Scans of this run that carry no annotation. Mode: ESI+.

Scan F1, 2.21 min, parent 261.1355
{"peak_list": [[82.0471, 697], [84.0249, 2284], [84.0610, 2196], [86.0763, 9999], [110.0533, 897], [120.0631, 601], [125.0518, 609], [129.0875, 1315], [130.0314, 1034], [133.0157, 2372], [134.0223, 729], [142.0379, 753], [144.0621, 1050], [145.0595, 689], [147.0953, 625], [157.1184, 809], [159.0763, 729], [167.0671, 793], [170.0463, 1603], [195.0677, 617], [198.0978, 785], [244.1505, 905]]}

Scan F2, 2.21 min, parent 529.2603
{"peak_list": [[86.0818, 1406], [114.0498, 1640], [116.0560, 1113], [127.0693, 3925], [155.0676, 4004], [156.0701, 1543], [159.0629, 2265], [171.0638, 2304], [187.0586, 1406], [187.0943, 9999], [198.1061, 1328], [226.1070, 1797], [244.1196, 2285], [257.1077, 2031], [300.6826, 1055], [304.1823, 1094], [311.1638, 1445], [325.2014, 1328], [342.2142, 1055], [343.1920, 1367], [368.1248, 1758], [507.2283, 1191]]}

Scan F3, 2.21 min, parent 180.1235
{"peak_list": [[84.0220, 848], [84.0609, 9999], [86.0757, 4140], [91.0347, 586], [96.9104, 909], [97.9504, 2121], [99.0007, 586], [108.0157, 1172], [113.9456, 1798], [129.0857, 2121], [130.0178, 788], [131.0448, 465], [131.9600, 950], [135.0276, 1354], [135.0753, 788], [141.0378, 808], [147.0908, 666], [149.0922, 889], [150.0023, 889], [153.0474, 768], [155.1384, 990], [157.9581, 566]]}

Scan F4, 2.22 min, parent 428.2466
{"peak_list": [[84.0238, 142], [84.0617, 514], [86.0404, 245], [86.0768, 1689], [101.0535, 266], [114.0486, 554], [115.0692, 175], [116.0558, 131], [120.0654, 133], [129.0846, 369], [130.0343, 1472], [147.0616, 4936], [148.0619, 274], [155.0692, 175], [157.1196, 1473], [158.1245, 219], [185.1166, 170], [194.1105, 125], [227.0932, 1357], [228.0922, 235], [244.1191, 9999], [245.1222, 1456]]}

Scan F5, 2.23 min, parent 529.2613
{"peak_list": [[86.0768, 2005], [102.0359, 1711], [110.0536, 3073], [127.0702, 3689], [155.0674, 5776], [156.0655, 2379], [167.0648, 3530], [187.0562, 3423], [187.0942, 8153], [188.0979, 5322], [226.1038, 2246], [227.0965, 2326], [242.1353, 2138], [244.1196, 9999], [255.1337, 2433], [282.1787, 1817], [283.1169, 1711], [303.0181, 1738], [331.1560, 1952], [332.1594, 2326], [398.1219, 1658], [411.9073, 1792]]}

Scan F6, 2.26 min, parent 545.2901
{"peak_list": [[84.0242, 1532], [84.0604, 986], [86.0779, 1258], [110.0527, 1258], [116.0549, 1056], [119.0631, 3679], [127.0712, 1188], [129.0871, 1822], [143.0673, 1549], [155.0645, 968], [171.0613, 3618], [184.0966, 1224], [212.0909, 1083], [213.0741, 1224], [215.1261, 9999], [216.1340, 1074], [230.1034, 8310], [242.0995, 977], [309.1738, 1206], [316.1803, 2729], [331.1584, 2289], [375.1419, 1417]]}

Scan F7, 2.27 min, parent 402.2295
{"peak_list": [[84.0240, 3354], [84.0602, 4433], [86.0414, 2121], [86.0766, 8398], [87.0808, 1120], [88.0198, 1492], [102.0362, 1484], [110.0548, 2849], [127.0707, 2780], [129.0870, 8339], [133.0442, 9999], [143.0648, 1604], [143.1051, 1694], [155.0696, 1750], [156.0614, 1106], [157.0830, 1947], [171.0637, 1190], [171.0973, 2627], [185.0843, 1548], [215.0893, 1169], [226.1067, 1050], [232.1188, 1400]]}

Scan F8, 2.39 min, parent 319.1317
{"peak_list": [[84.0241, 1061], [84.0611, 2221], [86.0769, 2380], [91.0348, 857], [110.0534, 6674], [112.0695, 832], [120.0632, 3767], [122.0432, 9999], [123.0455, 1116], [129.0851, 3877], [130.0882, 670], [156.0622, 3176], [160.0724, 947], [164.0556, 836], [170.0457, 632], [172.0732, 1147], [188.0568, 1337], [214.0847, 1468], [215.1176, 729], [231.1127, 6567], [232.1154, 763], [277.1206, 2308]]}

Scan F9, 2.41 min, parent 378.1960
{"peak_list": [[84.0244, 497], [84.0608, 1182], [86.0764, 1587], [91.0335, 316], [102.0382, 452], [110.0540, 1913], [116.0536, 2820], [119.0329, 448], [120.0649, 786], [129.0864, 1230], [136.0595, 9999], [137.0631, 1243], [155.0682, 393], [157.0856, 439], [167.0786, 313], [169.1183, 497], [176.0679, 550], [221.0925, 1258], [227.0934, 326], [235.1344, 1878], [249.0852, 762], [279.1292, 409]]}

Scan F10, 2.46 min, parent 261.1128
{"peak_list": [[84.0615, 1285], [91.0352, 922], [98.0407, 2605], [103.0367, 1559], [107.0306, 8983], [108.0342, 600], [110.0522, 596], [113.0530, 1953], [116.0530, 1615], [119.0327, 1293], [120.0637, 9447], [136.0594, 9999], [137.0630, 753], [147.0303, 920], [153.0516, 505], [154.0578, 2785], [155.0665, 2793], [170.0461, 561], [188.0590, 464], [188.0921, 466], [233.1181, 460], [261.1136, 1146]]}

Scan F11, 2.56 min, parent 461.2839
{"peak_list": [[84.0242, 705], [86.0765, 2240], [110.0534, 9999], [111.0555, 713], [120.0642, 964], [129.0863, 703], [136.0624, 562], [138.0514, 1483], [143.1027, 668], [157.0826, 2209], [178.1211, 2973], [183.1363, 1317], [205.0867, 1279], [206.1155, 864], [211.1304, 627], [221.1161, 752], [223.1439, 7787], [224.1469, 1457], [229.1439, 4746], [230.1463, 717], [251.1396, 5048], [252.1398, 745]]}

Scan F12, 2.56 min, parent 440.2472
{"peak_list": [[84.0610, 3906], [86.0768, 7870], [110.0540, 3029], [120.0646, 5136], [129.0861, 3762], [136.0582, 1877], [147.0609, 4704], [155.0666, 1642], [156.0667, 1683], [164.0921, 4519], [169.1205, 2483], [173.0781, 2407], [183.1383, 1953], [196.1172, 2197], [212.1097, 2264], [213.1194, 1742], [227.0937, 1767], [229.1440, 1826], [230.1281, 8988], [244.1173, 9999], [357.1740, 4965], [358.1761, 2458]]}

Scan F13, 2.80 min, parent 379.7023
{"peak_list": [[84.0248, 1293], [86.0767, 839], [102.0371, 1337], [118.0685, 2519], [120.0640, 3215], [141.0874, 1118], [143.1033, 2785], [169.0846, 1542], [169.1201, 1187], [171.1003, 1433], [183.0984, 1285], [185.1525, 1261], [197.1151, 884], [199.0954, 3647], [217.1230, 9999], [218.1255, 2080], [227.0923, 3740], [229.1068, 1972], [245.1187, 5082], [268.1575, 3039], [326.1639, 992], [344.1757, 2063]]}

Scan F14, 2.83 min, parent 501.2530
{"peak_list": [[86.0764, 1295], [120.0636, 778], [136.0591, 1495], [155.0666, 1778], [173.1155, 2744], [183.1367, 1880], [213.0747, 2863], [215.1278, 1429], [226.1088, 1310], [229.1438, 1092], [230.1033, 9999], [231.1080, 1207], [233.1192, 1009], [252.1277, 1031], [261.1122, 1251], [337.2180, 2785], [338.2205, 851], [340.1553, 1481], [365.2128, 1493], [399.1980, 868], [408.1874, 805], [476.2485, 790]]}

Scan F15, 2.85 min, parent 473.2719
{"peak_list": [[86.0766, 1333], [101.0533, 200], [110.0539, 495], [116.0539, 215], [120.0634, 1644], [130.0490, 176], [143.1008, 252], [148.0598, 223], [158.1069, 236], [169.1167, 246], [183.1342, 1315], [197.1193, 296], [201.1093, 589], [217.1218, 3928], [218.1255, 602], [229.0893, 288], [229.1089, 252], [229.1441, 9999], [230.1472, 1826], [231.1471, 228], [245.1200, 508], [263.1334, 384]]}

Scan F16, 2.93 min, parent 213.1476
{"peak_list": [[81.0510, 694], [82.0440, 831], [84.0598, 3701], [84.9441, 652], [86.0772, 4699], [87.0819, 473], [95.0333, 746], [98.0411, 1020], [100.0571, 1440], [111.0992, 410], [114.0240, 494], [114.0725, 2376], [115.0660, 399], [119.0583, 526], [140.1281, 9999], [141.1316, 936], [156.0725, 420], [168.1241, 3859], [181.0853, 452], [183.1420, 557], [185.1508, 1272], [213.1454, 1072]]}

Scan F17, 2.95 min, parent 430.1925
{"peak_list": [[86.0757, 1955], [120.0640, 720], [199.1666, 643], [205.0838, 471], [261.1198, 662], [270.1234, 1083], [287.1459, 1413], [296.1538, 490], [310.1211, 471], [310.1534, 2776], [311.1426, 821], [316.1407, 1000], [330.1304, 1324], [332.1281, 751], [365.6737, 618], [366.1648, 459], [372.1502, 688], [380.6574, 9999], [381.1580, 4191], [381.6558, 942], [400.1929, 599], [430.1929, 4089]]}

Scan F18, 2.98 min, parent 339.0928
{"peak_list": [[86.9701, 1090], [100.0042, 4663], [112.0674, 617], [113.0516, 760], [114.0365, 688], [116.0553, 774], [120.0674, 1119], [121.0082, 617], [126.9529, 631], [136.0585, 760], [146.0115, 9999], [159.0805, 861], [162.0101, 703], [189.0904, 1219], [201.0929, 703], [210.0734, 875], [217.1139, 717], [222.0499, 703], [222.9871, 631], [252.1656, 703], [297.3216, 789], [332.1413, 631]]}

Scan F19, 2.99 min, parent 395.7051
{"peak_list": [[86.0773, 6635], [87.0791, 1857], [91.0379, 1717], [120.0645, 8930], [127.0707, 2019], [136.0583, 4084], [137.0538, 1764], [155.0668, 5844], [215.1354, 1926], [217.1191, 4755], [229.1403, 7377], [233.1177, 4709], [245.1180, 9999], [246.1215, 1623], [253.1184, 1833], [261.1156, 5126], [290.1411, 3574], [318.1420, 2529], [338.1772, 2320], [363.1686, 1903], [387.2090, 2505], [390.1730, 1903]]}

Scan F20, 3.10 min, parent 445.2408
{"peak_list": [[127.0710, 643], [136.0595, 9999], [137.0620, 1027], [155.0670, 3047], [173.1155, 599], [217.1211, 3894], [218.1246, 657], [229.1435, 6913], [230.1476, 1076], [233.1188, 568], [235.1327, 4243], [245.1190, 3176], [246.1228, 519], [254.1383, 518], [263.1288, 1499], [286.1682, 2496], [302.1402, 634], [337.2177, 735], [371.2012, 583], [383.2229, 3755], [384.2255, 986], [399.1989, 2590]]}

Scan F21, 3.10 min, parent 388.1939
{"peak_list": [[86.0758, 1142], [120.0631, 1072], [149.0935, 1001], [171.1359, 9999], [177.0860, 1142], [199.1304, 1770], [297.1351, 2335], [311.1345, 1678], [318.1072, 1011], [320.1380, 1728], [346.6697, 2881], [353.1491, 1112], [359.6574, 1376], [360.1434, 1557], [360.6643, 2457], [361.6580, 4641], [368.6636, 6127], [369.1652, 3437], [369.6668, 1759], [370.1727, 1001], [375.6649, 1799], [384.6624, 1274]]}

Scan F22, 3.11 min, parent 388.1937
{"peak_list": [[120.0641, 6205], [155.0678, 1929], [171.1362, 9057], [177.0899, 2788], [197.1145, 1803], [217.1259, 2033], [265.1025, 1739], [297.1378, 3061], [305.1402, 1719], [306.1425, 1970], [312.1365, 1970], [320.1381, 4780], [345.6607, 5117], [346.6761, 3984], [354.6829, 1887], [360.1604, 1824], [361.6560, 3437], [368.6637, 9999], [369.1700, 2180], [375.6568, 1739], [384.6615, 4528], [385.1620, 2474]]}

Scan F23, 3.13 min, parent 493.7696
{"peak_list": [[86.0752, 3496], [116.0535, 8769], [120.0642, 2732], [136.0598, 9179], [155.0672, 9125], [164.0723, 2021], [183.1360, 5629], [217.1238, 9999], [219.1376, 2295], [229.1443, 5000], [235.1354, 4863], [245.1170, 7621], [252.1245, 2759], [253.1241, 1994], [263.1269, 3005], [337.2150, 4890], [365.2130, 4863], [366.2161, 2486], [399.1957, 3142], [408.1925, 2186], [479.2639, 2759], [480.2870, 2350]]}

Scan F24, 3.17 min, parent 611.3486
{"peak_list": [[84.0229, 811], [84.0616, 593], [86.0777, 2314], [101.0530, 656], [120.0636, 850], [169.1204, 1227], [181.0873, 550], [197.1162, 2578], [211.1268, 420], [217.1199, 451], [242.1377, 480], [245.1036, 9999], [246.1090, 1235], [296.1881, 2124], [342.1752, 1792], [395.2602, 804], [427.2637, 501], [455.2622, 1682], [456.2681, 532], [472.2873, 765], [583.3201, 1971], [584.3291, 529]]}

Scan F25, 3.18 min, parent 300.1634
{"peak_list": [[86.0738, 740], [96.0453, 589], [103.0348, 649], [105.0259, 574], [113.0905, 453], [130.0489, 9999], [131.0484, 1299], [131.9967, 604], [144.0616, 574], [170.0477, 1405], [173.9958, 498], [181.0615, 785], [201.0313, 725], [201.0889, 529], [204.9658, 801], [206.9157, 634], [207.0366, 438], [211.1300, 423], [213.0761, 634], [221.0928, 544], [274.8925, 604], [276.1072, 665]]}

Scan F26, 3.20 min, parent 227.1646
{"peak_list": [[84.0612, 908], [85.0191, 366], [86.0765, 9999], [90.9603, 467], [95.0668, 342], [97.0748, 350], [98.0785, 883], [99.0655, 525], [107.0713, 450], [112.0586, 500], [114.0729, 3159], [115.0775, 366], [130.0745, 366], [153.0850, 633], [154.1426, 3950], [155.1479, 1675], [166.0405, 425], [182.1424, 1250], [183.1444, 508], [199.1694, 950], [209.1180, 425], [227.1637, 1792]]}

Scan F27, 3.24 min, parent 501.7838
{"peak_list": [[86.0766, 5566], [120.0644, 1055], [127.0723, 1092], [136.0588, 3430], [155.0655, 3315], [183.1437, 1194], [185.1526, 4587], [211.1342, 1029], [213.1437, 1194], [229.1425, 9999], [230.1490, 1893], [233.1214, 1092], [245.1157, 3025], [252.1244, 1207], [261.1135, 1144], [286.1647, 1131], [302.1425, 1258], [376.2109, 1308], [383.2207, 6313], [384.2221, 2262], [399.1953, 3620], [473.2708, 1969]]}

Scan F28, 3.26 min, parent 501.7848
{"peak_list": [[86.0765, 1417], [119.0334, 1803], [120.0654, 2120], [127.0712, 1224], [136.0584, 3559], [155.0675, 4953], [185.1518, 6869], [186.1576, 1066], [211.1300, 1428], [213.1488, 3752], [217.1227, 3774], [229.1433, 9999], [230.1478, 1190], [245.1218, 3537], [261.1146, 1553], [286.1664, 3615], [318.1443, 1361], [337.2194, 1236], [383.2221, 3901], [384.2305, 2335], [399.1985, 3537], [408.1827, 1871]]}

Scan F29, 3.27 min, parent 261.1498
{"peak_list": [[79.0347, 216], [86.0767, 1044], [91.0352, 678], [103.0348, 625], [105.0531, 352], [113.0165, 497], [114.0251, 202], [114.0731, 660], [118.0505, 366], [120.0637, 9999], [121.0654, 652], [130.0555, 225], [146.0806, 396], [148.0618, 405], [170.0923, 885], [171.0931, 202], [188.1290, 1898], [198.1071, 247], [216.1266, 374], [233.1656, 233], [239.0643, 189], [255.0405, 202]]}

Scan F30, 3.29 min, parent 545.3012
{"peak_list": [[86.0759, 2359], [116.0530, 1203], [136.0599, 2151], [155.0684, 4558], [156.0670, 2086], [173.1135, 6210], [201.1108, 9999], [211.0932, 1380], [215.1291, 1846], [229.1439, 8793], [233.1214, 2182], [235.1323, 1861], [245.1206, 2054], [252.1255, 1396], [286.1645, 2793], [300.1838, 2954], [342.1736, 1540], [383.2229, 8378], [384.2261, 2519], [385.2318, 1124], [453.2079, 1686], [542.3055, 1252]]}

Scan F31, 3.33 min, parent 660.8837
{"peak_list": [[86.0759, 1750], [120.0644, 1175], [169.1219, 1614], [197.1176, 2900], [199.0945, 2876], [227.0919, 8651], [229.1090, 1114], [247.1202, 1429], [295.1814, 1023], [296.1916, 3608], [297.1957, 1033], [326.1661, 1130], [342.1732, 1247], [344.1754, 9999], [345.1797, 2529], [395.2636, 2505], [427.2633, 987], [455.2558, 1750], [472.2379, 829], [492.3159, 1033], [583.3284, 3242], [584.3218, 1232]]}

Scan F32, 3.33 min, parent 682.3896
{"peak_list": [[84.0242, 955], [84.0610, 1116], [86.0798, 1427], [101.0527, 1116], [110.0527, 943], [136.0618, 1104], [173.0791, 1576], [226.1066, 1439], [230.1073, 1725], [263.1310, 5595], [300.1488, 980], [314.1572, 992], [327.1493, 943], [327.1741, 992], [360.1844, 9999], [361.1943, 1141], [383.2248, 955], [453.2410, 1675], [486.7584, 943], [624.3811, 1030], [638.3593, 1241], [679.8521, 1402]]}

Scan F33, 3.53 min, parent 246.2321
{"peak_list": [[88.0548, 3906], [99.0225, 431], [100.9488, 308], [102.0713, 699], [103.0742, 288], [106.0674, 812], [120.0612, 391], [124.0711, 308], [130.0484, 298], [130.1091, 391], [154.0533, 370], [155.0677, 462], [160.9687, 360], [195.0994, 267], [202.2009, 339], [219.8832, 349], [226.0088, 576], [228.2214, 1881], [229.2256, 1110], [230.2237, 278], [246.2319, 9999]]}

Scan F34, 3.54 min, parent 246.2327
{"peak_list": [[85.0817, 295], [86.0445, 354], [88.0554, 908], [96.0245, 248], [102.0711, 189], [106.0692, 1462], [118.9313, 183], [120.0607, 519], [128.9696, 224], [141.0829, 206], [143.9799, 206], [160.0713, 200], [176.1230, 248], [178.1036, 200], [184.1962, 195], [186.0678, 189], [198.0093, 212], [202.2038, 371], [228.2226, 1221], [229.2242, 419], [235.1390, 218], [246.2325, 9999]]}

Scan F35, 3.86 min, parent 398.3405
{"peak_list": [[123.0605, 709], [129.0855, 527], [148.8821, 654], [186.9079, 982], [194.9195, 582], [221.9310, 600], [226.9468, 637], [237.1225, 782], [238.8981, 564], [260.9338, 582], [262.8984, 927], [263.9055, 763], [274.9933, 836], [292.9436, 727], [306.0765, 745], [310.8510, 582], [328.9026, 745], [343.0121, 582], [353.0128, 836], [392.2697, 509], [394.4617, 654], [398.3379, 9999]]}

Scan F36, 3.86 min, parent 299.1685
{"peak_list": [[98.9721, 1208], [106.0472, 9999], [121.0511, 961], [139.1079, 1401], [149.1192, 1044], [150.0413, 1373], [170.9075, 906], [171.0810, 851], [197.0091, 1016], [205.9507, 1126], [214.9157, 1016], [216.8764, 934], [216.9154, 906], [223.0115, 1181], [235.0746, 1236], [247.0047, 1126], [250.9336, 851], [250.9653, 934], [261.9947, 1511], [268.9446, 1044], [286.0366, 879], [297.1984, 934]]}

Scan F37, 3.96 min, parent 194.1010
{"peak_list": [[79.0365, 1401], [80.0377, 926], [80.9726, 862], [84.9423, 1013], [92.0291, 776], [93.0356, 819], [98.9857, 948], [100.0043, 754], [105.0513, 1379], [107.0307, 7973], [113.9239, 474], [135.0263, 9999], [136.0279, 970], [143.9768, 1078], [149.9363, 603], [173.0293, 905], [173.9642, 1078]]}

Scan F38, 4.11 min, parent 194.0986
{"peak_list": [[85.9256, 454], [98.0437, 510], [103.0289, 565], [107.0314, 4462], [108.0232, 551], [108.0424, 785], [124.0933, 592], [130.8722, 551], [135.0284, 9999], [136.0302, 523], [136.0604, 454], [164.9010, 579], [170.9740, 482], [194.1022, 1102]]}

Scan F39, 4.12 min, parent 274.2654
{"peak_list": [[85.0835, 410], [88.0572, 2380], [89.0599, 254], [101.0514, 313], [102.0737, 455], [106.0676, 940], [113.9485, 254], [140.9009, 246], [141.9733, 328], [162.8984, 298], [174.8876, 351], [186.9077, 687], [191.9258, 328], [192.9010, 433], [211.9253, 336], [212.2206, 604], [214.0958, 254], [245.1013, 283], [250.9098, 269], [256.2543, 1373], [271.0991, 418], [274.2653, 9999]]}

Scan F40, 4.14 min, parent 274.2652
{"peak_list": [[85.0816, 159], [86.0837, 50], [88.0357, 73], [88.0559, 1910], [89.0545, 64], [91.0360, 54], [102.0728, 529], [106.0688, 1229], [170.9377, 70], [195.1552, 56], [205.0610, 64], [206.9661, 52], [212.2281, 95], [222.9495, 61], [228.9493, 54], [229.0934, 53], [230.2382, 162], [256.2531, 2296], [257.2547, 130], [259.0828, 57], [272.3225, 107], [274.2654, 9999]]}

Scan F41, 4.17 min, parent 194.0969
{"peak_list": [[101.0518, 639], [105.0258, 604], [105.0514, 1520], [106.9401, 674], [107.0290, 4318], [108.0341, 691], [119.0357, 691], [120.0647, 604], [135.0289, 9999], [136.0326, 1468], [138.9345, 656], [147.9443, 570], [172.9476, 553], [173.1117, 345]]}

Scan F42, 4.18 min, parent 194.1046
{"peak_list": [[79.0320, 1111], [84.9398, 515], [105.0498, 840], [107.0313, 6313], [107.9757, 596], [108.0375, 434], [132.9181, 704], [135.0081, 339], [135.0283, 9999], [136.0336, 962], [140.9359, 651], [141.1089, 271], [143.1128, 447], [146.9355, 555], [147.0737, 583], [152.9396, 745], [154.9024, 379], [158.9164, 488], [179.9539, 975]]}

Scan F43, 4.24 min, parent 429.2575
{"peak_list": [[84.0262, 867], [90.9577, 964], [95.0681, 1349], [119.0325, 723], [158.8772, 892], [198.1196, 940], [217.1089, 1012], [235.0633, 964], [245.1034, 1398], [246.9143, 1301], [256.8417, 964], [285.7853, 819], [294.8676, 940], [308.1129, 674], [313.2061, 1012], [321.1830, 723], [321.8511, 988], [352.9933, 988], [354.2471, 771], [357.8884, 795], [372.2688, 1252], [429.2564, 9999]]}

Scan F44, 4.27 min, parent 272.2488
{"peak_list": [[80.9262, 1725], [85.9271, 997], [86.0413, 2102], [88.0571, 5366], [100.0561, 2561], [106.0673, 3935], [109.0127, 944], [112.0715, 916], [130.9489, 1428], [133.0170, 997], [158.9138, 997], [174.9511, 1213], [187.0535, 997], [198.0928, 1671], [203.0047, 970], [206.9159, 944], [230.9396, 1024], [254.2394, 9999], [255.2409, 2990], [256.2531, 6576], [258.1361, 1321], [272.2468, 1968]]}

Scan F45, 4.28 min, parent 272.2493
{"peak_list": [[85.0814, 1548], [86.0413, 957], [88.0567, 2464], [100.0585, 2729], [106.0704, 2057], [136.9006, 835], [145.0860, 1018], [156.8758, 917], [175.0115, 917], [186.8589, 1181], [195.9408, 1039], [202.0046, 1039], [212.2254, 1874], [227.0568, 998], [229.0202, 917], [229.0789, 876], [247.0076, 855], [254.0353, 1323], [254.2396, 9999], [255.2347, 1691], [256.2526, 6274], [272.2489, 2261]]}

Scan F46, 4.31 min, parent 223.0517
{"peak_list": [[96.9140, 2517], [139.0364, 3444], [169.0228, 1987], [169.9249, 2053], [176.8709, 3244], [190.9501, 2119], [190.9871, 9999], [194.9789, 2185], [195.0242, 4040], [196.9643, 2846], [207.0211, 7348], [209.0141, 5229]]}

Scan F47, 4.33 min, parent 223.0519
{"peak_list": [[84.9375, 1000], [91.0346, 1333], [98.9346, 1371], [101.9305, 1777], [116.9530, 1593], [135.0789, 1444], [137.9492, 1593], [140.9419, 2221], [169.0185, 1926], [171.0004, 1704], [180.9663, 1333], [189.0156, 1260], [190.9907, 9701], [191.9879, 1185], [192.9922, 1482], [198.9652, 1926], [207.0222, 9999], [208.0189, 1777], [208.9988, 5224], [209.9970, 4665], [210.9827, 1666], [216.9964, 1037]]}

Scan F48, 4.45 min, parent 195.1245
{"peak_list": [[84.9398, 585], [91.0370, 748], [98.0420, 2519], [104.0158, 813], [107.0309, 1935], [108.0328, 618], [108.9781, 585], [130.9098, 813], [135.0279, 9999], [137.0654, 374], [142.0012, 601], [154.0596, 732], [162.0109, 764], [177.0843, 715]]}

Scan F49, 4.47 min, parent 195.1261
{"peak_list": [[107.0321, 4707], [114.9525, 682], [120.0029, 454], [120.0621, 503], [123.0964, 568], [132.0666, 536], [135.0282, 9999], [136.0314, 454], [141.1235, 519], [146.9951, 471], [154.0575, 438], [156.0761, 341], [161.0167, 601], [164.0449, 665]]}

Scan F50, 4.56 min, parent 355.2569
{"peak_list": [[93.0523, 1540], [95.0673, 2109], [101.0414, 1730], [107.0641, 1413], [119.0680, 3440], [133.0857, 2257], [135.0997, 1244], [145.0869, 2995], [147.1006, 2636], [149.1231, 1857], [159.1003, 2363], [163.0981, 1434], [183.1064, 1645], [185.1208, 4558], [225.1549, 1793], [227.1678, 1877], [228.1689, 1498], [234.0366, 1286], [241.1663, 1498], [255.2034, 2068], [259.1608, 1329], [355.2555, 9999]]}

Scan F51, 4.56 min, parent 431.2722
{"peak_list": [[105.0566, 251], [145.0752, 197], [164.9051, 310], [177.0740, 246], [178.9982, 202], [188.1058, 157], [214.9435, 359], [221.1058, 138], [254.1962, 236], [273.9095, 162], [276.8172, 157], [284.0891, 187], [288.1330, 143], [330.6651, 236], [344.2504, 271], [351.0542, 187], [356.2560, 300], [368.2231, 128], [397.1511, 187], [413.2619, 182], [416.9987, 221], [431.2724, 9999]]}

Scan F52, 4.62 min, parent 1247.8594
{"peak_list": [[355.2559, 233], [373.2683, 410], [374.2711, 121], [426.3168, 164], [427.3214, 113], [431.2724, 9999], [432.2755, 2451], [433.2797, 399], [449.2839, 632], [450.2866, 187], [632.4114, 203], [632.9117, 211], [817.5840, 142], [818.5879, 150], [839.5665, 5414], [840.5699, 2671], [841.5732, 701], [842.5733, 149], [855.5304, 256], [856.5314, 160]]}

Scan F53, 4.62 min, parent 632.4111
{"peak_list": [[213.1516, 207], [245.1450, 254], [337.2460, 461], [355.2560, 9999], [356.2605, 2802], [357.2620, 335], [373.2678, 2323], [374.2707, 601], [410.2548, 231], [410.7552, 171], [419.2575, 285], [428.7606, 258], [429.2274, 290], [431.2740, 1631], [432.2753, 363], [437.2697, 242], [447.2393, 1534], [448.2419, 372], [449.2494, 178], [465.2495, 2583], [466.2532, 522], [483.2590, 698]]}

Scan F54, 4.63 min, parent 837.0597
{"peak_list": [[355.2562, 314], [373.2672, 464], [374.2707, 130], [426.3170, 148], [431.2722, 9999], [432.2755, 2198], [433.2785, 243], [449.2830, 671], [450.2866, 154]]}

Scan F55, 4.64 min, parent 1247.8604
{"peak_list": [[355.2569, 190], [373.2685, 491], [374.2735, 141], [426.3194, 194], [431.2732, 9999], [432.2766, 2529], [433.2802, 428], [449.2832, 671], [450.2867, 183], [632.4124, 282], [632.9149, 206], [633.4155, 119], [817.5845, 205], [818.5894, 148], [839.5678, 6352], [840.5723, 3169], [841.5756, 966], [842.5760, 152], [855.5349, 351], [856.5384, 155]]}

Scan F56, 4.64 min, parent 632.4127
{"peak_list": [[213.1517, 182], [227.1313, 142], [259.1580, 213], [337.2452, 349], [338.2492, 215], [355.2576, 9999], [356.2610, 2259], [357.2612, 262], [373.2672, 1760], [374.2734, 768], [410.2540, 276], [410.7582, 147], [429.2394, 151], [429.2644, 168], [431.2727, 1850], [432.2759, 372], [447.2369, 1465], [448.2453, 374], [465.2503, 2676], [466.2543, 483], [483.2591, 515], [484.2621, 180]]}

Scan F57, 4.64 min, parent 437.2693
{"peak_list": [[173.1206, 1288], [192.1020, 721], [199.1417, 751], [214.1563, 767], [223.1408, 660], [227.1604, 705], [241.1897, 736], [245.1510, 951], [247.1616, 1028], [276.1783, 644], [293.2175, 736], [299.1988, 721], [319.2329, 997], [336.0838, 782], [355.2586, 9999], [356.2632, 2163], [407.1674, 1028], [409.1781, 3513], [410.1797, 1717], [427.1875, 2254], [430.1933, 1012], [434.2822, 3405]]}

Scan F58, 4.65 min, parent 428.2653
{"peak_list": [[107.0675, 175], [131.0689, 198], [147.1020, 288], [159.1027, 446], [161.1194, 254], [173.1217, 330], [199.1358, 481], [207.1339, 200], [213.1518, 436], [227.1710, 311], [245.1442, 516], [247.1570, 214], [261.1761, 184], [337.2482, 501], [338.2488, 179], [355.2577, 9999], [356.2608, 3266], [357.2629, 211], [373.2712, 496], [393.2025, 263], [411.2141, 665], [412.2232, 207]]}

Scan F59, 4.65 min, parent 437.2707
{"peak_list": [[79.0315, 740], [107.0678, 1465], [143.0674, 876], [186.1276, 710], [191.0899, 740], [227.1306, 695], [236.1522, 695], [241.1853, 1057], [245.1433, 1042], [247.1558, 725], [263.0389, 846], [355.2574, 9999], [356.2627, 2175], [393.1393, 770], [395.1516, 755], [407.1677, 922], [409.1818, 3247], [410.1859, 755], [427.1828, 1692], [428.1927, 1360], [434.2794, 3081], [435.2911, 1782]]}

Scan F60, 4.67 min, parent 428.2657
{"peak_list": [[145.0868, 221], [147.1025, 298], [159.1029, 254], [161.1176, 187], [199.1367, 302], [213.1540, 295], [227.1322, 188], [227.1709, 277], [245.1442, 604], [246.1504, 173], [247.1596, 188], [259.1609, 265], [273.1786, 286], [319.2368, 239], [337.2470, 430], [355.2574, 9999], [356.2609, 2602], [357.2648, 468], [373.2661, 508], [374.2752, 169], [411.2165, 398], [412.2296, 265]]}

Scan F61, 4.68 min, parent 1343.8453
{"peak_list": [[431.2728, 2754], [432.2753, 579], [449.2865, 154], [839.5687, 9999], [840.5734, 4763], [841.5752, 1539], [842.5788, 307]]}

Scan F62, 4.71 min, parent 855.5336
{"peak_list": [[129.0860, 395], [209.1066, 410], [355.2569, 1278], [414.2971, 682], [431.2711, 2795], [432.2772, 1053], [447.2408, 6342], [448.2414, 1371], [449.2813, 449], [453.2545, 2580], [454.2541, 534], [463.2085, 426], [465.2470, 4089], [466.2515, 906], [467.2550, 860], [483.2628, 1866], [484.2614, 659], [579.8388, 519], [589.1931, 449], [624.8665, 380], [652.6821, 442], [855.5293, 9999]]}

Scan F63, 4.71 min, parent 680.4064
{"peak_list": [[271.1041, 918], [355.2574, 9999], [356.2586, 4216], [357.2578, 632], [373.2670, 5820], [374.2691, 1601], [375.2859, 788], [410.2568, 563], [419.2541, 1540], [428.2623, 1377], [431.2697, 805], [465.2483, 2329], [483.2646, 970], [548.3142, 606], [614.3978, 831], [623.4177, 649], [623.8990, 580], [624.8640, 762], [625.3870, 727], [632.4110, 1047], [632.9217, 1169], [651.3776, 537]]}

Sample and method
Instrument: maXis
Run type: medium control
Medium: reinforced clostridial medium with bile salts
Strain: Prevotella oralis HGA0225
Extract: methanol
Method: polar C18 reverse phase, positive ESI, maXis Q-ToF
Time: 72 h anaerobic incubation
Study: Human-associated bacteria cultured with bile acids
